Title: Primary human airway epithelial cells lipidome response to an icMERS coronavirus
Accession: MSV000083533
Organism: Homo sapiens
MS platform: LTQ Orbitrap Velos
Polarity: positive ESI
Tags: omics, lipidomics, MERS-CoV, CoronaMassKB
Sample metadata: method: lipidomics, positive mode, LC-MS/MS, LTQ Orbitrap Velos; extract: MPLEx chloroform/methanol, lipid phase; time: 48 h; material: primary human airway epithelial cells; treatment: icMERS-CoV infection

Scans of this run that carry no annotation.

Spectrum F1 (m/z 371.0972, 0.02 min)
```
114.0025/1.9;
124.9509/2.1;
152.0316/2.3;
266.9970/16.8;
268.9751/3.4;
281.0497/3.4;
283.1977/2.0;
285.0077/100.0;
299.0609/3.1;
341.6534/2.0;
355.0675/68.5
```

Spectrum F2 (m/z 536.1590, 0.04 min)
```
147.0646/3.2;
149.0438/52.2;
167.0543/15.7;
221.0828/10.5;
223.0620/10.4;
225.0410/2.8;
239.0929/5.3;
281.0492/62.2;
297.0806/1.2;
299.0598/100.0;
326.9630/4.4;
341.0154/8.7;
344.9739/20.5;
355.0670/2.4;
359.0264/17.3;
415.0338/47.8;
503.1069/3.3
```

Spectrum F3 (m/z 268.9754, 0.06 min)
```
97.1102/3.1;
109.1088/4.4;
121.0816/6.3;
123.1134/7.6;
127.0511/3.9;
135.0926/3.0;
140.0435/3.4;
148.9547/5.8;
151.1499/3.5;
155.0742/7.8;
165.1250/6.2;
167.0601/7.0;
169.0819/6.0;
191.0498/4.8;
195.0927/5.4;
205.2554/3.6;
209.1362/7.4;
215.2651/5.2;
223.2301/11.6;
223.9892/3.1;
226.0950/4.2;
227.2126/5.6;
233.1736/31.2;
233.8889/4.8;
241.2352/3.3;
250.2217/13.2;
251.1479/100.0;
252.2780/5.8
```

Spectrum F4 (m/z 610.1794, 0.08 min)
```
147.0647/1.0;
149.0440/15.0;
167.0545/4.3;
221.0829/23.7;
225.0413/1.8;
239.0934/14.5;
266.9972/4.1;
268.9766/1.1;
281.0495/11.9;
285.0080/25.9;
299.0599/20.4;
326.9636/1.3;
344.9738/3.8;
355.0678/100.0;
373.0789/1.6;
400.9820/10.9;
415.0339/9.3;
418.9929/7.0;
489.0533/2.0
```

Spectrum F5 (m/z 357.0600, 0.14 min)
```
91.0570/2.0;
180.9760/2.6;
221.0816/1.2;
266.9959/3.0;
267.9997/1.8;
268.9939/12.3;
270.9763/1.6;
285.0078/19.2;
286.0082/15.4;
287.0049/71.0;
314.9456/1.3;
343.0434/1.4;
357.0653/100.0
```

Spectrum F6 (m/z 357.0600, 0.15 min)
```
113.0442/7.2;
115.1064/5.9;
133.0672/3.2;
181.0663/14.7;
207.1224/3.6;
245.1931/19.5;
265.2626/4.9;
267.0840/42.2;
268.0911/44.5;
269.0236/100.0;
270.0721/10.5;
271.0069/9.2;
271.9039/4.1;
283.2869/6.2;
285.0882/6.6;
287.2025/9.2;
297.1637/8.9;
298.3307/4.0;
299.1189/6.0;
313.0446/13.1;
318.9445/2.9;
321.3255/4.5;
325.3009/5.9;
335.3025/15.3;
339.2984/43.8;
341.2567/8.4;
347.9281/4.8;
348.6767/2.9
```

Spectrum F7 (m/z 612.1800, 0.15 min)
```
149.0439/70.9;
167.0540/16.9;
221.0829/51.1;
222.0836/14.4;
223.0788/18.1;
239.0931/34.6;
240.0948/12.6;
241.0894/12.8;
266.9974/9.0;
268.9947/10.2;
281.0492/23.5;
282.0493/8.7;
283.0460/20.8;
285.0076/81.0;
286.0081/34.5;
287.0045/64.0;
299.0600/37.4;
300.0596/16.2;
301.0564/33.7;
344.9770/9.6;
346.9723/13.3;
355.0676/66.7;
356.0682/37.8;
357.0649/100.0;
400.9796/11.3;
402.9798/29.1;
417.0347/7.9;
420.9899/17.5
```

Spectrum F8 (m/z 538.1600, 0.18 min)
```
147.0649/6.0;
149.0439/73.0;
150.0424/11.7;
151.0403/18.5;
167.0545/23.4;
169.0507/6.7;
221.0828/12.8;
223.0638/11.1;
225.0576/5.7;
239.0936/6.7;
281.0495/52.0;
282.0500/24.8;
283.0466/59.6;
299.0599/81.2;
300.0605/37.5;
301.0569/100.0;
328.9607/6.6;
343.0131/10.3;
344.9730/9.0;
345.9740/7.6;
346.9719/24.7;
359.0268/8.9;
360.0276/5.3;
361.0238/20.8;
415.0335/10.2;
416.0344/12.5;
417.0319/79.0;
505.1004/6.3
```

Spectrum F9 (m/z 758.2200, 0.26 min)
```
109.0073/2.5;
131.9763/2.5;
149.0439/46.9;
167.0544/14.8;
170.0242/2.6;
201.0788/2.8;
221.0828/36.1;
225.0412/23.2;
239.0932/19.9;
279.1262/2.5;
281.0492/59.9;
285.0073/4.9;
295.1021/7.8;
299.0597/100.0;
324.9790/2.6;
332.1877/2.7;
341.0153/33.2;
344.9746/9.1;
355.0673/52.9;
359.0262/64.2;
379.0663/2.7;
415.0338/53.4;
429.0856/36.7;
475.0005/8.4;
503.1079/16.0;
607.4517/2.9
```

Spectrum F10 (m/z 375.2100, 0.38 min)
```
123.0725/2.5;
125.0132/3.0;
179.1305/2.9;
225.0789/2.8;
239.2711/6.2;
263.0764/9.8;
265.1638/2.6;
271.1249/11.4;
273.2642/3.1;
277.0836/3.7;
287.0122/6.8;
297.3656/2.9;
299.1770/3.9;
309.9971/4.1;
313.3338/2.5;
314.9982/27.5;
315.9938/6.3;
317.0238/9.2;
330.2559/9.6;
331.0183/5.0;
332.2340/5.9;
334.9051/8.0;
337.0294/2.8;
339.2380/7.2;
339.9893/3.8;
357.1075/58.4;
358.2140/41.4;
359.0850/100.0
```

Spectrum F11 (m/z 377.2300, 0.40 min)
```
164.1875/5.0;
171.0340/6.2;
177.1418/4.9;
198.9672/5.5;
203.1605/5.3;
211.1010/5.8;
237.1257/5.6;
247.1716/18.5;
259.1687/6.3;
261.0228/9.6;
287.1055/12.6;
288.2512/7.7;
303.2479/13.6;
309.2664/8.9;
315.1856/7.9;
317.1637/60.9;
317.8954/6.0;
319.2670/14.6;
328.2834/5.1;
329.6837/4.4;
333.2019/12.7;
333.8994/14.2;
335.2834/9.4;
341.2205/7.6;
342.3441/9.8;
347.1913/6.0;
359.1370/100.0;
360.0640/38.1
```

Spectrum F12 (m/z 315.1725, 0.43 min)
```
117.0181/100.0;
118.0128/1.2;
121.0966/3.7;
123.1519/1.5;
153.1162/2.0;
165.2142/2.1;
167.1087/1.7;
183.1454/1.5;
191.0517/1.1;
193.1387/21.2;
195.0811/9.8;
211.2563/3.4;
237.1797/2.2;
241.2349/3.0;
242.9842/1.2;
257.1394/1.2;
269.1664/4.7;
270.9784/2.7;
273.8677/1.9;
287.2162/1.5;
297.1465/35.8;
298.1181/2.5
```

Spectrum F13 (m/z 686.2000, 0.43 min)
```
149.0439/53.3;
221.0829/45.3;
223.0770/13.5;
225.0414/46.5;
227.0392/16.2;
239.0933/39.6;
241.0873/9.2;
281.0513/13.4;
285.0068/23.5;
287.0045/17.5;
299.0589/29.0;
300.0597/9.3;
301.0575/12.8;
341.0153/57.7;
342.0155/24.2;
343.0126/62.0;
355.0681/60.2;
356.0679/35.0;
357.0654/73.2;
359.0262/92.7;
360.0257/59.4;
361.0232/100.0;
402.9803/12.3;
420.9904/9.0;
429.0858/25.1;
430.0863/14.5;
431.0838/52.5;
476.9923/16.0
```

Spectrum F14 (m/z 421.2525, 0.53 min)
```
158.1206/9.8;
169.1807/6.6;
195.1096/6.9;
210.0734/5.7;
223.1340/6.9;
239.0117/8.0;
251.1693/7.8;
252.2300/6.8;
265.1351/6.5;
275.2764/11.2;
281.0091/5.5;
285.2600/17.5;
290.7298/5.0;
317.1261/6.4;
323.1251/11.4;
336.2733/5.2;
347.1772/11.1;
358.3165/13.1;
361.1303/52.5;
363.1460/11.4;
376.7661/26.5;
377.4489/8.2;
385.1536/5.9;
391.0977/6.7;
399.3202/15.1;
403.2040/100.0;
404.3423/33.9;
405.1617/13.0
```

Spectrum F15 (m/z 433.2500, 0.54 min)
```
98.9836/100.0;
105.1396/1.6;
175.9952/2.1;
208.9516/22.8;
210.9487/28.1;
279.1024/1.7;
283.9676/1.9;
320.9162/4.1;
322.9137/2.5;
361.0208/2.2;
363.0187/3.8;
372.9626/1.7
```

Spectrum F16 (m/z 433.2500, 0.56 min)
```
99.1314/4.4;
208.9516/8.1;
211.0060/15.3;
235.2609/5.0;
245.1995/5.0;
307.2939/6.8;
318.9048/10.1;
320.0648/3.9;
320.9184/100.0;
321.9290/11.3;
322.8856/83.6;
323.9496/4.5;
330.1348/3.6;
343.1213/7.3;
344.0594/11.4;
345.0633/18.7;
347.3810/4.7;
361.0551/4.3;
370.1598/4.7;
373.0720/10.4;
385.3473/6.2;
389.4114/6.3;
397.4354/7.8;
398.4335/4.7;
403.1815/4.8;
415.1491/50.9;
416.3672/33.4;
421.0418/4.1
```

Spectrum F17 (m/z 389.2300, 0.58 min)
```
94.9633/4.5;
121.0249/6.0;
185.1040/6.0;
204.2544/4.5;
212.2328/3.7;
219.0608/5.4;
233.1266/5.2;
255.0711/3.6;
259.3173/3.9;
269.2450/8.2;
287.2498/5.8;
291.1902/8.1;
309.2611/3.9;
313.0292/5.3;
327.2167/4.8;
329.3130/12.7;
331.0493/11.9;
335.3923/4.8;
340.0933/5.0;
343.2384/16.6;
345.1541/7.5;
353.2296/4.9;
354.2111/5.4;
359.0102/3.8;
362.1597/4.7;
367.2411/3.7;
371.2117/100.0;
372.2473/27.1
```

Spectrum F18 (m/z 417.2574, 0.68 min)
```
117.0522/4.5;
181.1338/5.5;
182.9995/4.5;
211.1224/4.7;
221.2021/4.4;
255.2733/5.2;
285.2414/4.2;
287.1667/4.6;
295.1942/6.7;
304.8960/5.5;
313.2034/8.3;
319.2605/8.4;
325.0462/5.8;
329.1549/18.9;
332.9772/7.7;
343.1363/6.2;
354.2115/11.7;
355.0487/11.3;
357.1044/13.1;
357.9834/4.1;
363.3772/4.9;
369.2404/7.8;
371.2757/4.1;
372.9303/29.6;
374.0240/14.7;
382.3385/25.1;
399.2407/100.0;
400.2530/39.3
```

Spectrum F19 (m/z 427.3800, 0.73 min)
```
101.0940/1.8;
111.0169/7.1;
129.0353/15.5;
185.1922/16.0;
203.1771/8.5;
227.2626/1.7;
251.3007/2.8;
267.2319/2.7;
269.1756/100.0;
270.0716/3.4;
281.1979/1.6;
287.1437/20.7;
295.3134/3.8;
297.2973/9.5;
309.1812/2.9;
315.2718/34.8;
316.3047/1.9;
322.0332/1.5;
339.2510/3.2;
342.2255/2.9;
353.4374/2.7;
364.1930/1.5;
367.0690/3.1;
368.9602/1.5;
382.4246/2.4;
391.4004/3.4;
409.3045/18.4;
410.2903/3.4
```

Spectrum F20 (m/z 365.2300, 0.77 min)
```
99.0240/6.7;
137.0629/7.0;
153.0911/5.2;
167.1035/8.1;
205.2213/12.8;
207.1436/13.6;
209.0408/7.5;
211.1794/6.7;
235.1528/7.6;
253.0413/7.4;
266.9687/5.1;
273.1662/6.1;
289.1938/7.4;
291.2539/9.6;
293.1769/6.7;
301.1307/5.0;
302.0023/4.9;
303.1305/19.3;
305.1766/21.1;
307.3138/11.3;
309.2138/14.1;
311.2649/10.4;
321.1515/17.2;
323.2728/9.7;
324.0739/7.3;
329.2986/13.0;
347.0956/100.0;
348.2112/26.1
```

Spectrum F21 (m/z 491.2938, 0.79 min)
```
173.1095/11.1;
201.1630/7.6;
225.1611/10.2;
263.9836/8.3;
301.2490/15.0;
329.2698/8.5;
331.1914/7.1;
333.0735/7.6;
335.2215/9.8;
341.3672/10.5;
345.0687/7.4;
371.1881/14.7;
384.1447/10.6;
387.1038/8.3;
391.1968/8.9;
403.2386/26.0;
410.3114/9.9;
415.2501/12.7;
429.0210/7.4;
431.2555/18.1;
447.2394/19.9;
453.1764/7.6;
455.2322/7.7;
456.4070/20.3;
459.2462/9.5;
461.0563/21.7;
473.2876/100.0;
474.2836/22.9
```

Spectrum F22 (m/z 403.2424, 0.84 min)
```
181.0707/7.9;
213.1786/6.4;
255.1446/10.3;
267.3104/14.1;
269.1514/6.7;
271.1375/5.6;
272.1605/11.9;
274.1725/9.2;
283.2478/19.1;
290.2742/9.3;
329.2207/20.2;
339.3593/5.8;
341.0607/5.9;
343.0634/14.7;
344.3842/17.7;
345.2489/6.7;
350.2937/5.5;
358.3526/16.0;
359.1674/10.2;
361.2317/10.7;
366.2673/12.6;
367.3130/23.4;
369.3253/7.2;
373.3765/10.8;
375.0179/6.7;
379.3314/7.1;
385.3368/100.0;
386.2712/23.5
```

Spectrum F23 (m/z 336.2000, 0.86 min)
```
99.1092/10.1;
113.0885/12.3;
115.1108/12.7;
123.0922/27.6;
143.0799/7.8;
150.0576/7.9;
151.0748/10.5;
153.1680/13.0;
155.9952/9.3;
169.0741/13.5;
185.2196/9.8;
201.0344/12.8;
204.1388/6.5;
207.0133/9.7;
236.9427/6.0;
239.2552/7.9;
258.0560/5.7;
263.0021/9.0;
276.0614/14.9;
277.0952/27.0;
290.3177/17.3;
291.9934/11.9;
294.8925/26.9;
300.3646/13.9;
301.1575/92.6;
308.2100/20.9;
318.1779/90.1;
319.1569/100.0
```

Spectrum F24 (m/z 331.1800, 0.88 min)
```
97.1112/4.5;
109.1122/4.2;
169.0130/4.6;
170.2150/3.5;
177.0749/3.5;
191.1879/3.7;
203.1694/6.7;
210.1372/3.5;
211.1671/10.5;
213.2153/4.4;
231.2900/4.6;
251.0025/3.5;
253.0702/51.2;
255.0643/30.6;
257.0968/7.0;
258.1173/7.1;
270.9305/16.8;
273.1799/12.0;
276.8797/4.0;
285.3080/15.9;
286.6918/14.6;
288.2076/5.1;
295.2008/12.6;
296.8111/14.5;
299.8909/7.0;
303.1591/5.5;
313.2489/100.0;
314.1495/10.2
```

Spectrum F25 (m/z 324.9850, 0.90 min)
```
105.0117/6.5;
136.9843/4.4;
155.0090/4.9;
179.1830/4.1;
195.1809/9.2;
205.1408/10.0;
211.1462/9.4;
219.1521/8.1;
221.1380/4.4;
222.0948/5.4;
223.1725/5.8;
235.2232/8.0;
237.1461/4.2;
247.2169/5.8;
249.7372/4.1;
251.1556/5.9;
251.7773/3.9;
265.0938/25.1;
267.1456/6.3;
277.1133/3.8;
279.2864/4.9;
281.2931/11.5;
282.3544/7.2;
289.3057/10.4;
297.2039/8.1;
306.2258/28.5;
307.1794/100.0;
308.0092/16.0
```

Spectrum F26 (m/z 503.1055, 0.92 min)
```
221.1448/17.2;
281.1466/100.0;
295.1319/4.9;
299.1436/5.2;
311.2504/3.3;
323.2273/4.7;
341.0900/16.4;
371.4043/5.0;
383.3006/3.5;
398.9771/9.9;
405.1781/4.7;
413.0279/7.2;
415.1935/31.4;
415.8718/3.9;
417.0415/4.7;
421.1997/4.6;
422.6503/5.3;
440.4382/4.3;
441.2003/5.8;
443.1992/11.2;
444.0358/4.7;
445.2124/4.0;
459.7839/7.5;
467.0367/4.7;
468.2461/16.4;
482.8764/3.4;
485.1702/39.1;
486.2234/14.8
```

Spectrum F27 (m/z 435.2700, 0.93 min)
```
98.9836/100.0;
101.9965/4.2;
112.9140/5.8;
121.0817/5.5;
134.0252/4.8;
190.0893/5.0;
197.0633/4.7;
208.9519/9.6;
210.9489/38.4;
212.9474/8.6;
220.2208/6.6;
237.7670/5.0;
254.7784/7.0;
272.2989/4.7;
322.9151/5.5;
392.1657/5.8
```

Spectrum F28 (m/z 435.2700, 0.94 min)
```
209.0224/4.4;
211.0765/9.1;
235.1314/4.3;
282.2114/6.7;
295.0056/6.1;
321.1109/27.2;
322.1185/6.3;
322.9461/100.0;
324.9523/26.3;
329.2382/6.9;
333.2798/5.5;
337.1448/4.7;
347.3670/9.5;
348.1444/4.4;
361.2814/12.5;
372.7439/5.8;
374.9852/37.2;
378.1745/4.6;
390.2470/8.4;
391.0757/15.9;
393.9552/4.0;
399.3615/6.5;
400.0893/7.4;
400.9507/5.1;
407.2980/4.3;
417.2853/59.5;
418.2669/17.6;
426.9854/7.7
```

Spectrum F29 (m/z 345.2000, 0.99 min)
```
137.0509/9.3;
197.0882/4.7;
201.0989/8.2;
205.2036/7.0;
207.1679/6.9;
211.1340/6.4;
213.1392/33.0;
223.0672/5.1;
227.1362/5.5;
231.1596/5.4;
242.9075/8.0;
251.1950/11.6;
255.1198/6.2;
257.0806/8.8;
258.2069/5.4;
259.7950/7.2;
260.9427/6.8;
268.2178/6.4;
271.1335/31.3;
283.2893/11.9;
285.0645/39.4;
287.0827/8.0;
299.2451/22.2;
301.1200/10.4;
304.1577/11.5;
305.0114/6.5;
327.1597/100.0;
328.1404/50.2
```

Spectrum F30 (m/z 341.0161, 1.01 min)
```
97.0472/6.3;
123.1630/8.4;
137.1011/8.1;
153.0647/4.7;
186.1376/4.7;
191.2128/5.8;
193.1703/6.1;
209.1947/10.4;
211.1231/8.4;
235.2649/6.1;
238.9870/6.8;
241.1746/8.1;
253.3085/11.4;
263.1309/10.1;
267.2213/10.2;
275.2645/6.5;
279.1293/4.7;
281.1480/35.7;
283.2291/15.5;
285.3248/4.9;
295.2864/6.4;
297.1700/28.1;
299.3172/6.1;
305.2600/5.2;
314.1703/8.0;
323.0824/100.0;
324.2801/8.8;
325.2864/10.9
```

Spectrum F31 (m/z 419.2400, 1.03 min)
```
117.0575/21.7;
127.1399/22.5;
149.0166/14.1;
193.1899/7.5;
211.2554/5.1;
221.2560/28.0;
233.1415/6.4;
255.2568/8.1;
269.0377/6.0;
275.2151/25.8;
293.2260/10.3;
297.1618/87.4;
297.7640/7.3;
299.0329/5.8;
300.8630/5.4;
306.1384/7.9;
323.2409/7.1;
342.8868/8.9;
345.1925/23.2;
356.2703/7.9;
359.0199/22.7;
361.1544/18.3;
374.9949/6.2;
376.0521/6.3;
377.2192/6.9;
383.3326/14.6;
401.2037/100.0;
402.2670/24.5
```

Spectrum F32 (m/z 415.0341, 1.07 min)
```
210.1605/5.8;
223.1361/7.0;
225.1534/9.1;
239.1956/7.3;
241.2643/7.2;
255.1428/6.8;
267.0732/7.1;
269.2183/6.3;
273.2265/5.8;
283.1642/20.1;
285.1454/15.0;
325.2330/11.0;
327.0824/28.6;
328.0861/10.8;
337.2853/7.7;
341.2884/15.1;
351.2683/9.3;
354.1284/8.4;
355.2301/29.9;
356.0259/12.8;
357.2598/18.2;
368.2944/6.3;
369.3598/7.8;
371.0761/14.1;
371.8540/10.6;
379.2798/18.8;
397.1247/100.0;
398.1455/11.2
```

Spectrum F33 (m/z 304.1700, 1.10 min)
```
100.9737/4.7;
121.9551/2.1;
151.0774/6.5;
163.1771/4.6;
167.9372/3.1;
180.0529/3.1;
183.1211/9.9;
184.1486/9.1;
197.1407/2.4;
219.8829/10.0;
242.1184/11.8;
243.1356/3.0;
244.1867/19.2;
258.3126/11.8;
259.1482/12.4;
260.2956/5.6;
262.2517/1.6;
269.2359/8.3;
276.2931/10.3;
278.9958/11.6;
286.1685/60.0;
287.2355/100.0
```

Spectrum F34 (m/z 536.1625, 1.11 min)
```
147.0646/3.4;
149.0439/50.8;
167.0544/14.9;
221.0829/9.6;
223.0621/9.5;
225.0415/3.3;
239.0932/6.3;
281.0494/60.2;
297.0806/1.3;
299.0599/100.0;
326.9635/5.5;
341.0155/8.3;
344.9740/20.5;
355.0672/2.5;
359.0264/16.3;
415.0339/45.2;
503.1037/3.0
```

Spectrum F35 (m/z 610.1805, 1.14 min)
```
147.0646/1.2;
149.0439/15.9;
167.0542/4.3;
221.0828/25.2;
225.0409/2.5;
239.0932/15.7;
266.9965/4.2;
281.0493/12.9;
285.0078/26.5;
299.0597/21.4;
326.9642/1.2;
344.9742/4.0;
355.0675/100.0;
359.0250/1.0;
373.0762/1.4;
400.9821/11.6;
415.0336/10.4;
418.9925/7.6;
489.0532/2.4
```

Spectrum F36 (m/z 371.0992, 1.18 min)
```
106.8833/2.0;
122.9367/1.7;
137.1687/1.5;
149.0437/5.5;
195.1095/1.3;
223.0668/1.8;
237.2534/1.3;
258.7531/1.2;
266.9971/14.7;
268.9778/2.8;
279.8602/1.8;
281.0482/3.9;
283.0536/1.7;
285.0078/100.0;
299.0598/4.6;
325.3957/1.6;
338.3000/1.6;
355.0672/60.2
```

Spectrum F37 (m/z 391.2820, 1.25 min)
```
71.0449/18.2;
113.0811/42.4;
148.9661/87.5;
149.8966/2.8;
167.0283/16.8;
260.9478/29.8;
276.8601/1.5;
279.0847/100.0;
280.1838/1.3;
289.2008/2.7;
291.0988/1.1;
300.9513/1.6;
303.1661/1.9;
306.2703/2.1;
318.8184/1.3;
331.0562/5.0;
332.4053/2.0;
333.2093/2.0;
337.2269/1.6;
345.2216/1.4;
347.0409/3.2;
349.1161/1.1;
353.0450/1.2;
356.1271/3.8;
363.1600/1.5;
371.2113/1.2;
373.1098/18.9;
374.2491/7.6
```

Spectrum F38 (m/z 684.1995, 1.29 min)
```
101.9644/1.3;
124.0285/1.2;
134.0736/1.2;
147.0638/2.0;
149.0438/27.4;
167.0544/6.7;
175.0968/1.2;
221.0825/34.5;
223.0620/4.4;
225.0415/32.0;
239.0933/21.6;
266.9977/3.0;
281.0499/12.5;
285.0074/18.1;
295.1021/2.6;
299.0601/15.9;
324.9867/1.5;
332.8189/1.1;
341.0154/54.3;
355.0674/59.6;
359.0262/100.0;
400.9821/9.7;
415.0357/3.3;
418.9914/7.5;
429.0860/38.6;
475.0012/5.4;
656.5103/1.3;
678.6744/1.3
```

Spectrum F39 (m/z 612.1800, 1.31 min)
```
149.0440/23.6;
151.0410/5.5;
167.0543/5.2;
221.0830/27.9;
222.0828/7.0;
223.0798/10.4;
239.0935/17.0;
240.0946/5.0;
241.0903/7.2;
281.0498/10.9;
282.0500/3.8;
283.0463/8.3;
285.0078/23.2;
286.0082/9.6;
287.0048/19.3;
299.0598/16.9;
300.0598/5.6;
301.0573/15.0;
346.9723/4.9;
355.0676/63.9;
356.0683/38.9;
357.0652/100.0;
400.9812/4.3;
401.9855/4.2;
402.9797/12.9;
417.0320/11.4;
420.9916/8.4;
491.0484/3.8
```

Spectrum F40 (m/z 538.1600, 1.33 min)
```
147.0649/5.2;
149.0440/84.4;
150.0426/7.5;
151.0404/20.7;
167.0544/22.7;
169.0502/5.4;
221.0824/11.5;
223.0627/10.8;
225.0571/4.4;
239.0932/8.0;
281.0493/50.0;
282.0500/25.6;
283.0465/68.8;
299.0598/89.9;
300.0604/38.0;
301.0571/100.0;
328.9622/6.3;
341.0161/4.4;
343.0126/9.7;
344.9747/9.5;
345.9763/6.6;
346.9719/27.1;
359.0266/7.7;
361.0237/19.4;
415.0332/9.9;
416.0341/12.2;
417.0320/82.0;
505.1032/6.2
```

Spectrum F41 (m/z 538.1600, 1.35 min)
```
281.0505/7.1;
282.1128/3.3;
283.0826/12.5;
298.9643/1.4;
504.2790/2.4;
505.1592/34.4;
519.6139/1.7;
521.1281/100.0;
521.9254/1.3
```

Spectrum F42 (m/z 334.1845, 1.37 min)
```
89.0603/6.7;
97.1224/37.3;
101.0626/16.7;
111.1174/7.7;
115.1235/23.6;
140.9829/20.8;
149.1044/15.6;
157.1695/10.2;
167.1985/10.0;
168.1491/6.3;
171.0110/21.7;
225.1978/12.5;
243.1023/9.6;
247.2741/11.6;
250.2913/9.6;
257.2774/12.8;
263.1960/8.3;
267.2941/6.2;
274.1044/7.3;
275.0105/13.1;
278.2627/6.1;
290.1176/10.4;
291.0545/9.3;
292.9651/10.9;
299.2515/10.6;
306.3810/12.4;
315.8749/36.5;
317.0524/100.0
```

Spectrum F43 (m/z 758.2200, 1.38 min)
```
104.9809/2.3;
131.0483/2.9;
140.8496/2.4;
149.0439/44.2;
167.0541/13.0;
197.0180/2.4;
207.8452/2.6;
221.0826/33.9;
225.0413/22.3;
239.0932/16.7;
281.0493/60.9;
285.0089/5.7;
295.1018/4.4;
299.0598/100.0;
341.0158/24.5;
344.9735/11.2;
355.0675/46.9;
359.0267/59.3;
401.4717/2.8;
415.0340/60.9;
429.0860/27.0;
474.9998/6.0;
503.1061/11.6;
559.7753/2.4;
563.8429/2.6;
576.4789/2.7;
598.4409/2.4;
653.3726/3.1
```

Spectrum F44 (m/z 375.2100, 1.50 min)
```
155.1331/3.1;
193.0252/3.2;
205.1474/5.6;
206.1592/4.6;
227.2540/4.8;
239.2067/12.3;
245.2747/7.9;
266.0515/5.5;
271.0396/6.5;
272.2145/5.3;
277.0598/5.8;
287.0067/7.3;
288.9738/5.8;
293.2129/7.1;
298.2451/4.8;
312.0325/3.5;
315.2294/24.3;
316.1273/7.2;
327.2141/4.2;
330.1919/3.5;
331.0164/14.0;
331.9838/6.2;
334.9082/3.5;
340.3495/5.6;
357.2207/49.7;
358.1772/22.5;
359.1606/100.0;
367.1206/16.2
```

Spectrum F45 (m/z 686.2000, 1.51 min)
```
149.0438/88.8;
150.0427/9.9;
151.0398/10.3;
167.0545/30.1;
221.0825/44.9;
222.0835/11.8;
223.0773/17.9;
225.0417/58.0;
226.0426/21.5;
227.0363/16.4;
239.0927/36.5;
281.0503/11.7;
285.0073/29.7;
286.0085/15.7;
287.0061/17.3;
299.0602/20.7;
301.0592/18.8;
341.0158/35.1;
342.0163/29.3;
343.0154/39.1;
355.0687/28.1;
356.0684/15.8;
357.0646/31.0;
359.0258/90.8;
360.0251/46.8;
361.0235/100.0;
402.9822/16.2;
420.9903/13.4
```

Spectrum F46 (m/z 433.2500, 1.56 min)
```
98.9837/100.0;
110.8959/2.0;
137.1275/1.7;
164.9525/2.4;
205.8965/2.0;
208.9520/23.6;
210.9490/36.7;
212.9462/2.3;
284.0027/2.1;
320.9174/6.8;
322.9149/5.7;
363.0222/3.7;
387.3134/2.2;
392.1394/2.2
```

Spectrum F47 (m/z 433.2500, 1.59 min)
```
127.0569/4.9;
208.8529/14.2;
210.9981/16.9;
212.8004/7.5;
254.1786/4.3;
275.0782/4.0;
293.1745/5.4;
300.8807/4.8;
318.9581/21.9;
320.9865/100.0;
322.0711/11.7;
322.9600/98.0;
323.9844/8.5;
343.1245/12.9;
344.2852/3.6;
345.0974/30.9;
347.7917/4.3;
356.9751/4.0;
371.0976/7.8;
372.9957/6.4;
388.4731/5.2;
389.1256/4.9;
391.1053/3.9;
397.2152/6.3;
398.1758/5.7;
415.2503/45.2;
416.1888/25.9;
422.5054/3.7
```

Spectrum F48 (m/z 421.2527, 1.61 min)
```
128.1022/7.8;
129.0886/5.9;
235.2591/6.1;
239.2061/8.2;
259.0875/5.8;
277.1887/7.1;
283.2546/9.5;
285.8792/17.3;
295.2846/11.5;
299.2774/6.3;
319.9089/7.3;
323.1154/5.6;
325.2473/11.6;
330.9923/11.5;
333.1214/8.8;
341.0605/10.0;
349.0800/15.2;
358.3847/6.1;
360.9887/36.8;
361.9065/10.2;
363.2938/18.0;
376.9482/35.0;
378.0754/5.5;
380.8997/8.4;
385.2194/7.3;
393.1761/6.0;
403.0937/100.0;
404.1749/42.6
```

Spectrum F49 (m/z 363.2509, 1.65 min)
```
99.0522/44.4;
135.1021/3.6;
149.0349/15.5;
177.1711/2.2;
189.0377/2.1;
207.1119/2.6;
216.9944/3.1;
233.2511/3.3;
234.8394/2.3;
247.0383/100.0;
251.1161/2.5;
259.1788/2.4;
263.0424/4.1;
265.0991/37.2;
267.1795/3.7;
274.2216/3.9;
274.9763/6.7;
282.9813/2.2;
286.1652/2.3;
289.1451/6.7;
291.0695/4.8;
300.9892/11.2;
303.1412/8.6;
319.3176/3.6;
320.1451/3.8;
328.4084/3.2;
345.1517/52.4;
346.2605/17.0
```

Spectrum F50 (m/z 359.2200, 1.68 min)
```
143.0389/5.3;
158.7982/5.7;
163.1301/7.9;
197.1120/7.4;
199.0151/7.2;
205.1842/8.3;
213.2048/7.8;
219.1402/6.0;
227.0539/7.1;
239.1664/18.3;
240.2678/7.1;
253.1832/6.9;
268.2060/9.7;
271.0815/25.2;
285.0805/13.8;
288.2276/12.0;
296.1691/6.3;
297.0763/6.8;
298.9897/28.8;
301.1743/13.6;
312.2419/5.5;
315.2574/15.1;
316.9322/7.8;
323.2420/10.6;
328.7101/13.4;
331.0679/8.2;
341.1601/100.0;
342.1557/43.7
```

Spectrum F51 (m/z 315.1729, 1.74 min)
```
117.0851/100.0;
121.0304/1.1;
125.1008/1.0;
193.1854/13.1;
195.0253/7.2;
227.1833/1.2;
229.1576/1.8;
237.1299/2.2;
255.1630/2.6;
269.3257/5.3;
271.0841/1.7;
273.1822/2.2;
273.8751/1.1;
297.2516/17.3;
298.2590/1.9
```
